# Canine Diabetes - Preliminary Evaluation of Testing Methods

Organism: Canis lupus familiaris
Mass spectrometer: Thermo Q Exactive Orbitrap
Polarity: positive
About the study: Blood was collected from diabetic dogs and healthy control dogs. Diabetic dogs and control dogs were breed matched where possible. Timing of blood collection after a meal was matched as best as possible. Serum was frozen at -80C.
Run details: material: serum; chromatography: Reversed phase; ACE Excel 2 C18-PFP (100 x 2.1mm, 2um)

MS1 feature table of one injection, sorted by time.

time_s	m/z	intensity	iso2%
203	91.0536	1.1e5	-
203	120.0559	8.6e4	-
204	111.0391	1.8e5	-
204	79.5195	1.7e5	-
204	142.9615	1.3e5	-
204	129.9789	1.1e5	-
204	141.0909	1.0e5	-
204	116.9473	8.4e4	-
204	97.9684	7.8e4	-
205	260.1603	1.1e5	-
205	108.5363	9.2e4	-
205	168.0628	1.7e5	-
205	187.9638	1.0e5	-
205	190.0020	8.8e4	-
206	160.0965	1.1e5	-
206	82.0263	1.1e5	-
208	146.0809	3.0e5	-
208	105.0032	2.6e5	-
208	187.0394	8.6e4	-
210	160.1077	3.3e5	-
212	142.9618	1.3e5	-
213	156.0418	2.1e5	-
214	181.0526	5.2e5	-
214	148.0966	1.5e5	-
215	151.0421	2.0e5	-
215	175.0397	1.9e5	-
215	302.1088	1.6e5	-
215	229.1178	1.3e5	-
215	139.5220	1.1e5	-
215	135.0477	9.9e4	-
216	102.5182	7.5e4	-
220	186.1121	1.1e5	-
221	111.0440	1.2e5	-
222	282.1190	6.0e5	-
222	169.0468	1.5e5	-
222	147.0647	1.3e5	-
222	122.5282	8.8e4	-
226	114.9709	8.3e4	-
227	142.9616	1.1e5	-
229	144.0653	2.5e5	-
230	221.0915	8.9e5	-
230	203.0811	1.9e5	-
233	142.9612	1.1e5	-
233	172.1189	8.2e4	-
236	237.0863	1.1e5	-
239	159.0761	9.1e4	-
239	142.9619	1.0e5	-
240	192.1591	1.8e5	-
241	204.1338	6.5e5	-
244	141.0519	2.4e5	-
244	148.0965	2.3e5	-
245	176.0736	2.4e5	8
245	159.1489	1.0e5	-
245	139.0864	1.1e5	-
250	287.9842	1.2e5	-
251	264.9683	1.8e5	-
252	126.0661	2.8e5	-
252	121.0719	1.8e5	-
252	142.9616	1.0e5	-
252	242.1129	1.4e5	-
252	262.0373	1.2e5	-
253	172.0964	1.6e5	-
253	153.9555	1.1e5	-
253	139.0362	8.2e4	-
254	136.9530	1.0e6	-
255	93.0153	9.8e4	-
257	173.0781	8.7e5	-
257	151.0962	3.2e5	-
257	155.0812	3.0e5	-
257	168.1226	1.2e5	-
258	196.1539	8.6e4	-
261	142.9616	1.2e5	-
262	139.9820	6.8e5	-
262	163.9647	8.8e4	-
263	160.9719	1.0e5	-
264	97.0076	1.8e5	-
267	203.1386	2.7e5	-
267	200.0912	1.2e5	-
270	142.9617	1.1e5	-
272	126.0271	8.9e4	-
273	144.9609	1.3e5	-
274	139.0864	7.7e4	-
276	152.9972	2.4e5	-
277	142.9617	1.1e5	-
278	99.0033	3.7e5	-
278	104.1069	9.7e4	-
278	152.9468	9.5e4	-
283	151.0612	6.8e5	-
284	173.0430	7.3e5	-
288	142.9618	1.1e5	-
289	138.9913	8.9e4	-
290	200.9719	1.3e5	-
292	88.5248	1.5e5	-
292	144.0653	3.1e5	-
293	116.9661	5.3e5	-
293	226.1044	2.2e5	-
293	223.9878	1.2e5	-
294	106.9919	2.4e5	-
294	163.0029	1.1e5	-
295	166.9860	2.8e5	-
295	144.9919	1.8e5	-
295	144.9999	8.1e4	-
296	153.0656	2.1e5	-
299	86.9927	1.2e5	-
301	187.9864	1.0e5	-
301	106.9631	8.5e4	-
303	145.1332	1.1e5	-
306	130.9651	9.9e5	-
306	105.0032	3.0e5	-
312	176.9803	1.3e5	-
313	164.9704	9.8e4	-
316	83.0216	4.4e5	-
316	130.0164	7.6e4	-
317	189.1229	1.0e5	-
317	142.9614	9.8e4	-
319	162.1121	7.3e5	-
319	126.9980	4.2e5	-
324	164.9478	2.1e5	-
325	89.0346	2.2e5	-
325	161.9689	1.9e5	-
325	203.1386	1.3e5	-
326	132.9980	9.4e4	-
330	258.1078	1.4e5	-
330	112.0505	1.3e5	-
332	142.9617	9.6e4	-
335	192.1590	1.3e5	-
337	128.0191	4.8e5	-
338	130.0497	4.1e5	-
338	151.0298	2.2e5	-
338	244.0607	2.0e5	-
338	129.0546	1.0e5	-
338	142.9618	9.4e4	-
340	160.0350	2.1e5	-
340	148.5271	1.1e5	-
340	152.0703	4.8e5	-
341	290.0852	4.0e5	-
341	136.0612	2.7e5	-
342	195.9679	9.1e4	-
344	88.5208	9.5e4	-
346	122.0191	5.6e5	-
346	129.0439	3.2e5	-
346	117.5360	2.7e5	-
346	120.0387	2.6e5	-
346	108.5307	1.5e5	-
346	167.9768	1.1e5	-
346	203.0222	9.9e4	-
346	119.0702	9.6e4	-
347	199.1073	1.1e5	-
348	129.0545	8.6e4	-
349	130.0078	3.1e5	-
351	150.0139	6.0e5	-
351	120.0235	4.0e5	-
351	148.0182	1.7e5	-
352	130.0497	5.2e5	-
352	160.0351	3.8e5	-
352	151.0298	3.8e5	-
352	244.0608	3.2e5	-
352	148.5271	1.2e5	-
352	134.0446	9.4e4	-
352	159.0160	9.1e4	-
353	247.1282	6.5e5	-
353	180.9894	1.8e5	-
353	176.0131	9.3e4	-
353	137.0456	8.7e4	-
355	431.3868	6.4e5	29
355	157.1697	6.4e5	-
355	140.1431	2.7e5	-
355	128.6409	2.1e5	-
355	256.2740	1.5e5	-
355	85.0885	1.3e5	-
355	146.1505	1.1e5	-
355	227.1878	9.5e4	-
355	120.1277	8.8e4	-
355	141.6487	8.0e4	-
355	102.0130	7.6e4	-
357	177.9573	9.5e4	-
357	171.1124	2.4e5	-
357	183.9883	1.8e5	-
357	120.0386	7.8e4	-
358	129.0440	2.6e5	-
358	199.9962	1.1e5	-
358	227.1386	7.8e4	-
360	189.1229	2.3e5	-
360	257.1124	1.6e5	-
360	140.0453	7.6e4	-
360	149.0708	1.5e5	-
360	165.0655	1.2e5	-
361	119.0010	1.5e5	-
362	172.9561	1.8e5	-
363	211.0021	8.3e4	-
364	104.5233	8.2e4	-
365	132.0401	7.6e4	-
365	90.0551	3.5e5	-
365	182.0809	8.1e4	-
366	559.1499	1.0e6	-
366	174.5341	6.6e5	-
366	163.0261	5.4e5	-
366	138.0427	5.4e5	-
366	328.1242	4.7e5	-
366	537.1682	4.5e5	-
